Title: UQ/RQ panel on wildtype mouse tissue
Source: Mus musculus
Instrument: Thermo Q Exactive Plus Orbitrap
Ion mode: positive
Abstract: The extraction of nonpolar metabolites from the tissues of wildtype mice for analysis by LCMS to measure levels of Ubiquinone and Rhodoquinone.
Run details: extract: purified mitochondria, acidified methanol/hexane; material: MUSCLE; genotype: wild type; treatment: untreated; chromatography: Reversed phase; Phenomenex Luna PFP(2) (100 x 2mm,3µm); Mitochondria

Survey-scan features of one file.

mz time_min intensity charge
768.556 2.06 4.2e4 -
813.531 2.06 1.3e4 -
769.565 2.07 1.9e4 -
777.565 2.08 1.3e4 1
814.527 2.11 1.3e4 -
814.533 2.12 1.5e4 1
812.523 2.13 2.1e4 -
834.243 2.13 1.8e4 -
720.561 2.14 1.4e4 -
809.587 2.15 1.5e4 -
752.536 2.15 1.2e4 -
812.515 2.16 1.9e4 -
835.239 2.17 1.3e4 -
789.628 2.20 1.9e4 -
816.712 2.20 1.5e4 -
777.564 2.20 1.2e4 -
814.527 2.23 1.4e4 -
752.524 2.24 1.2e4 -
777.564 2.28 1.6e4 -
763.608 2.29 1.6e4 -
832.586 2.29 1.2e4 -
746.583 2.34 1.3e4 -
765.545 2.35 1.2e4 -
810.595 2.36 1.9e4 1
846.619 2.36 1.5e4 -
718.545 2.37 1.3e4 -
812.511 2.38 1.9e4 -
814.529 2.38 1.2e4 -
628.504 2.41 1.2e4 -
929.786 2.44 1.3e4 -
840.569 2.44 1.4e4 -
752.536 2.46 1.3e4 -
722.503 2.47 1.9e4 -
814.541 2.49 1.4e4 -
720.563 2.50 1.3e4 -
746.577 2.51 1.3e4 -
763.611 2.52 1.6e4 -
760.221 2.53 2.7e4 -
954.790 2.54 1.3e4 -
818.594 2.55 1.8e4 -
